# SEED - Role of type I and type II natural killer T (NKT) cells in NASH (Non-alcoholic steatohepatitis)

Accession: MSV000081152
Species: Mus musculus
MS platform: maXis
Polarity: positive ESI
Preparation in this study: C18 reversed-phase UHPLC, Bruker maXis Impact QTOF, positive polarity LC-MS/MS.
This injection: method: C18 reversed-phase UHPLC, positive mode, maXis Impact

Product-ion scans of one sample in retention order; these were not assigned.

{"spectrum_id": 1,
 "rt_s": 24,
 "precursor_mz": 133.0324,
 "peaks": [[70.065,25],[86.097,180],[91.055,27],[92.024,259],[94.041,86],[109.050,69],[110.075,29],[119.035,1000]]}

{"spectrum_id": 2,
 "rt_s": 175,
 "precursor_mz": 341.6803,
 "peaks": [[86.097,203],[93.045,22],[102.056,32],[110.072,1000],[111.074,55],[122.072,33],[138.067,24],[141.066,39],[141.103,23],[155.093,27],[156.078,39],[159.077,49],[166.062,36],[166.087,26],[176.083,28],[181.110,25],[187.108,21],[207.089,71],[212.093,35],[221.104,86],[235.083,36],[239.115,22],[249.099,70],[250.084,24],[252.110,86],[253.095,87],[261.099,27],[267.110,77],[270.119,33],[278.126,22],[288.110,51],[289.094,22],[296.136,26],[306.121,148],[324.131,157],[325.134,23]]}

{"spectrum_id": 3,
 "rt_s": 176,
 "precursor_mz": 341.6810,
 "peaks": [[83.060,24],[84.045,18],[86.097,215],[93.045,27],[102.056,44],[110.072,1000],[111.074,67],[122.072,30],[138.067,25],[141.067,38],[155.093,20],[156.078,28],[159.077,47],[166.062,26],[166.087,31],[176.083,31],[181.109,22],[187.075,17],[187.108,20],[194.093,18],[207.088,64],[212.093,29],[221.104,86],[235.084,36],[249.099,62],[250.084,18],[252.110,76],[253.094,65],[261.098,27],[267.110,74],[270.121,28],[278.125,20],[288.111,49],[296.135,19],[306.120,122],[324.131,121]]}

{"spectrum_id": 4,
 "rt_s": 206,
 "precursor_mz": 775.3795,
 "peaks": [[72.081,31],[86.097,63],[127.087,47],[129.103,23],[141.103,91],[147.113,50],[169.098,117],[186.125,1000],[187.128,107],[213.160,24],[214.120,680],[215.126,83],[218.151,38],[243.135,85],[283.106,22],[299.209,23],[300.156,26],[301.115,44],[305.183,88],[310.177,22],[327.204,229],[328.205,34],[412.149,33],[420.210,158],[421.212,36],[430.157,27],[456.246,72],[519.278,93],[520.278,23],[666.345,82],[667.350,34],[668.824,85],[669.325,67],[669.828,29],[766.871,19],[775.380,92]]}

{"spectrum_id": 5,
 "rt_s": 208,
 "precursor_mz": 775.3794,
 "peaks": [[72.082,30],[86.096,71],[102.054,24],[120.081,36],[127.087,52],[129.102,23],[141.103,99],[147.114,49],[169.098,121],[185.167,24],[186.124,1000],[187.128,102],[214.119,660],[215.126,84],[218.151,46],[243.135,79],[244.092,25],[258.111,33],[283.105,25],[299.209,24],[300.157,25],[301.115,49],[305.182,91],[327.203,205],[328.205,38],[412.147,32],[420.209,152],[421.213,35],[456.245,61],[519.280,88],[666.347,74],[667.346,35],[668.826,74],[669.324,55],[669.828,26],[775.377,74]]}

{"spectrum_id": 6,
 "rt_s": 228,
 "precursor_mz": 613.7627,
 "peaks": [[86.097,47],[110.072,187],[120.081,115],[129.067,107],[136.076,1000],[137.079,96],[145.063,39],[145.098,55],[156.078,816],[157.080,57],[171.078,282],[173.058,45],[189.089,350],[190.091,53],[209.104,71],[217.084,418],[218.086,51],[227.115,449],[228.119,54],[230.079,204],[234.124,62],[251.104,298],[261.160,50],[262.121,75],[279.098,163],[358.155,253],[359.159,40],[375.203,60],[377.146,140],[378.150,39],[393.141,84],[394.129,58],[471.239,143],[472.246,41],[490.229,54],[495.181,54]]}

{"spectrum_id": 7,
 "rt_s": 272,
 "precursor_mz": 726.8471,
 "peaks": [[110.072,259],[129.066,94],[136.076,1000],[137.079,102],[145.099,74],[171.078,254],[189.088,388],[209.104,180],[217.083,644],[223.156,91],[230.079,77],[234.125,61],[245.187,61],[251.103,236],[251.152,194],[279.099,192],[322.188,124],[340.144,220],[377.147,87],[380.147,83],[382.246,359],[383.250,89],[393.141,122],[394.126,71],[425.234,88],[453.229,187],[453.283,233],[454.287,58],[495.173,160],[566.311,101],[584.323,282],[585.325,81],[592.189,70],[697.407,235],[698.410,104],[726.847,92]]}

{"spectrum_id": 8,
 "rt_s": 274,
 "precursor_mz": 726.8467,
 "peaks": [[110.072,262],[129.067,66],[136.076,1000],[137.080,85],[171.077,247],[189.088,334],[209.105,198],[217.083,521],[218.085,57],[223.156,94],[230.078,101],[245.188,60],[251.103,234],[251.151,188],[279.099,173],[322.188,96],[340.145,232],[377.146,87],[380.144,72],[382.246,332],[383.249,71],[393.141,107],[394.125,70],[425.234,88],[453.228,162],[453.283,201],[495.175,153],[564.195,54],[566.313,83],[584.324,254],[585.327,89],[592.195,58],[609.217,52],[697.408,206],[698.407,76],[726.849,73]]}

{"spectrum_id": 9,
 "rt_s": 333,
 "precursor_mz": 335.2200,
 "peaks": [[81.072,69],[95.086,113],[109.104,90],[119.085,51],[121.069,54],[121.102,101],[124.992,70],[131.085,51],[133.104,57],[135.117,89],[143.000,53],[145.103,126],[147.117,78],[157.020,58],[159.120,106],[161.013,53],[161.134,102],[165.091,57],[173.134,89],[175.114,77],[175.152,87],[179.025,53],[187.148,62],[194.098,67],[199.030,63],[201.128,71],[211.150,89],[215.141,52],[231.145,51],[233.071,90],[256.140,77],[257.149,56],[309.671,51],[333.170,71],[335.221,1000]]}

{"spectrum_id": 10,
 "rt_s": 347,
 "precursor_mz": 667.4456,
 "peaks": [[213.081,11],[231.092,30],[335.191,79],[336.194,14],[337.235,12],[353.201,1000],[354.205,209],[355.204,26],[357.198,11],[371.211,927],[372.214,195],[373.215,23],[375.202,13],[667.445,19]]}

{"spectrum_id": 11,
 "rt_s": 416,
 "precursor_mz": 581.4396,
 "peaks": [[242.282,7],[279.229,6],[293.210,66],[294.210,8],[311.220,290],[312.225,43],[313.231,8],[329.224,9],[330.219,7],[355.216,9],[479.284,7],[497.290,7],[515.311,10],[533.312,6],[561.310,13],[581.440,1000]]}

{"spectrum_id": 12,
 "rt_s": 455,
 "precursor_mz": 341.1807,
 "peaks": [[97.970,46],[189.046,46],[202.055,61],[211.063,46],[223.060,48],[229.076,73],[241.081,42],[341.181,1000]]}

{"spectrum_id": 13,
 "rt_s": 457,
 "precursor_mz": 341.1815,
 "peaks": [[105.000,69],[141.023,55],[169.054,74],[183.036,96],[189.047,60],[211.071,71],[241.075,107],[301.203,68],[317.179,72],[335.188,98],[341.182,1000]]}

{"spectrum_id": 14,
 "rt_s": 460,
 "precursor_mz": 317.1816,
 "peaks": [[97.968,79],[110.978,90],[128.987,73],[146.998,87],[222.079,38],[239.096,32],[245.104,38],[266.127,37],[279.125,61],[297.141,63],[298.143,34],[317.182,1000]]}

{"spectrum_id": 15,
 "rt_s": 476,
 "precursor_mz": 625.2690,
 "peaks": [[289.947,12],[331.956,12],[351.964,10],[393.970,26],[413.981,19],[415.977,27],[455.990,27],[475.995,30],[477.992,44],[538.260,24],[539.258,13],[540.010,114],[541.015,17],[558.020,43],[565.249,15],[622.032,1000],[623.037,261],[625.270,56]]}

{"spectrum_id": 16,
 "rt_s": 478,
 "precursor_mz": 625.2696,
 "peaks": [[331.954,13],[343.196,12],[393.974,31],[413.977,17],[415.975,19],[455.990,22],[475.999,27],[477.992,39],[538.261,14],[540.010,111],[541.015,18],[558.019,39],[622.033,1000],[623.036,259],[625.271,25]]}

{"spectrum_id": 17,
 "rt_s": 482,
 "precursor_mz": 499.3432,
 "peaks": [[133.089,25],[242.121,23],[372.219,229],[373.224,35],[481.335,37],[484.310,137],[485.310,31],[497.290,37],[497.367,25],[499.342,1000]]}

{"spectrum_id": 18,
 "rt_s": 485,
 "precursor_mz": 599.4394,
 "peaks": [[319.198,205],[320.201,36],[337.208,1000],[338.212,194],[339.215,24],[355.219,125],[356.222,27]]}

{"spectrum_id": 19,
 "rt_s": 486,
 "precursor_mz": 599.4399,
 "peaks": [[261.226,11],[279.234,22],[319.198,217],[320.201,42],[337.208,1000],[338.211,199],[339.214,20],[355.219,141],[356.223,26]]}

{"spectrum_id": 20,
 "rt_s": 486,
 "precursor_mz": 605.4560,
 "peaks": [[323.191,11],[325.215,1000],[326.219,191],[327.219,35],[337.210,10],[339.212,10],[341.201,39],[342.206,10],[531.243,29],[549.256,13],[550.261,18],[559.236,30],[591.264,57],[603.415,20]]}

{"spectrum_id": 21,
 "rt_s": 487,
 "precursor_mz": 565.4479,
 "peaks": [[95.086,18],[180.149,11],[263.240,11],[293.211,164],[294.215,35],[295.228,115],[296.228,21],[562.351,12],[562.491,30],[563.375,13],[563.419,23],[565.448,1000]]}

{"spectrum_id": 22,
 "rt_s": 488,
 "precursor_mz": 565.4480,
 "peaks": [[135.118,26],[246.233,27],[264.241,30],[293.214,117],[294.216,43],[295.228,203],[562.502,43],[563.321,27],[563.383,50],[563.433,221],[563.502,35],[565.448,1000]]}

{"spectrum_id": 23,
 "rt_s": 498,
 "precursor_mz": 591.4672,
 "peaks": [[293.211,121],[294.222,42],[321.243,182],[591.467,1000]]}

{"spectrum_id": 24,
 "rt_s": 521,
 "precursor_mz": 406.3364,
 "peaks": [[321.212,198],[339.226,1000],[340.234,173],[357.235,604],[360.333,157],[361.332,54],[406.333,67]]}

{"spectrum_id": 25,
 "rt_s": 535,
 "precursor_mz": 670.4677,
 "peaks": [[87.048,26],[117.095,59],[175.133,44],[233.181,36],[313.204,33],[622.039,72],[670.466,1000]]}

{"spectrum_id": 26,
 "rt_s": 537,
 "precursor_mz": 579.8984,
 "peaks": [[87.046,1000],[88.049,167],[117.092,169],[151.151,142],[203.132,230],[261.174,195],[279.237,206],[417.259,154],[559.372,418],[559.871,285],[577.498,279]]}

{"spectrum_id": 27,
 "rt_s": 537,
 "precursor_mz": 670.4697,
 "peaks": [[87.046,30],[117.094,75],[175.136,64],[389.251,33],[622.041,28],[670.468,1000]]}

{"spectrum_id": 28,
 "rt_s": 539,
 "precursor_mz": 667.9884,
 "peaks": [[117.093,622],[175.138,746],[233.183,782],[389.254,508],[622.033,1000],[623.043,430]]}

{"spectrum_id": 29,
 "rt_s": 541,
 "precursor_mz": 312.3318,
 "peaks": [[88.077,138],[310.316,93],[312.332,1000]]}

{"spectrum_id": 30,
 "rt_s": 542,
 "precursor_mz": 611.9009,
 "peaks": [[87.045,298],[88.047,20],[117.095,14],[145.088,16],[203.133,35],[255.159,13],[279.243,16],[311.297,15],[335.228,18],[341.196,28],[357.200,12],[417.246,12],[417.266,14],[457.294,13],[475.288,17],[533.345,22],[548.281,17],[559.372,13],[588.398,109],[588.894,40],[589.401,33],[591.381,16],[608.306,46],[609.303,50],[611.900,1000]]}

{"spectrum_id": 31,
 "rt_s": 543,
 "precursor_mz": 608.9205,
 "peaks": [[87.046,352],[88.049,13],[117.094,36],[145.090,13],[157.122,14],[203.132,44],[204.134,15],[311.301,14],[319.224,15],[341.199,31],[359.214,18],[417.262,15],[447.228,14],[460.228,31],[461.246,27],[505.231,22],[533.335,17],[547.278,235],[548.278,70],[559.871,19],[561.375,15],[575.279,15],[579.303,20],[588.396,96],[588.897,80],[589.407,30],[591.382,24],[605.485,26],[607.192,34],[607.302,1000],[607.395,36]]}

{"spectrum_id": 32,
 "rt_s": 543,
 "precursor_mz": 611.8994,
 "peaks": [[87.045,192],[88.047,16],[95.088,15],[117.096,14],[121.105,35],[145.090,14],[203.130,29],[261.169,17],[261.227,17],[263.243,16],[279.237,53],[283.284,13],[299.073,20],[311.302,33],[355.074,29],[417.256,19],[533.344,19],[541.472,15],[548.290,33],[588.392,107],[588.854,14],[588.895,72],[589.397,26],[608.303,96],[609.307,86],[610.308,13],[611.901,1000]]}

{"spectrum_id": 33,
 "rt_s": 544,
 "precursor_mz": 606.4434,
 "peaks": [[87.046,912],[261.172,104],[307.229,570],[308.233,209],[321.244,448],[322.245,119],[355.076,95],[417.254,81],[460.230,72],[461.248,79],[547.275,643],[548.285,156],[561.388,75],[588.399,146],[591.386,83],[603.319,76],[603.418,1000],[604.423,455]]}

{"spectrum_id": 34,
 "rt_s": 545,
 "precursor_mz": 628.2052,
 "peaks": [[73.049,64],[91.060,57],[149.049,44],[167.059,82],[223.068,600],[224.069,129],[225.048,258],[226.048,53],[227.045,28],[267.005,71],[281.056,115],[282.056,25],[285.015,371],[286.015,107],[287.013,63],[297.090,77],[298.088,26],[299.067,547],[300.069,166],[301.065,69],[303.025,49],[341.026,38],[355.076,1000],[356.077,357],[357.074,178],[358.073,31],[359.035,254],[360.033,86],[361.031,44],[371.108,238],[372.107,87],[373.092,53],[374.091,26],[429.096,97],[430.095,41],[445.127,33]]}

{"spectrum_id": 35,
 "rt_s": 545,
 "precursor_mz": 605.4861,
 "peaks": [[87.046,32],[307.230,153],[308.235,22],[309.237,5],[321.246,85],[322.249,15],[417.254,8],[547.278,29],[548.286,9],[603.420,56],[605.485,1000]]}

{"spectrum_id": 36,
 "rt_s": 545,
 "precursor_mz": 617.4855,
 "peaks": [[87.045,21],[149.138,20],[289.948,31],[331.959,27],[351.969,46],[357.075,21],[373.979,20],[393.970,45],[413.981,65],[415.978,41],[455.992,53],[457.989,27],[475.999,80],[477.999,88],[494.015,18],[540.016,272],[558.024,132],[573.372,20],[614.456,51],[615.460,149],[615.582,30],[617.485,1000]]}

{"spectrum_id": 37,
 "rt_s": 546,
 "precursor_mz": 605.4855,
 "peaks": [[87.046,32],[307.230,172],[308.233,45],[321.245,97],[322.222,7],[322.250,25],[547.280,76],[548.279,17],[579.290,10],[603.418,100],[605.486,1000]]}

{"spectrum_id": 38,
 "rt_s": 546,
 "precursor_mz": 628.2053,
 "peaks": [[73.048,77],[91.060,50],[149.047,73],[167.058,75],[223.068,524],[224.069,146],[225.049,235],[226.055,35],[267.012,48],[281.059,101],[282.057,34],[285.014,344],[286.015,75],[287.014,47],[297.086,89],[298.084,33],[299.067,432],[300.069,133],[301.066,102],[303.025,46],[341.024,72],[355.076,1000],[356.077,375],[357.073,172],[358.069,52],[359.035,330],[360.035,81],[361.034,34],[371.107,228],[372.106,96],[373.089,55],[429.097,106],[430.100,52],[625.418,52],[625.914,30],[626.444,30]]}

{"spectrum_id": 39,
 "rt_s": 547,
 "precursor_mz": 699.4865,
 "peaks": [[117.093,44],[175.137,56],[309.289,18],[311.299,29],[313.201,18],[447.299,27],[505.340,26],[679.477,21],[699.489,1000]]}

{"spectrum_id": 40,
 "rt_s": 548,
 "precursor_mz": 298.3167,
 "peaks": [[184.890,65],[296.299,45],[298.317,1000]]}
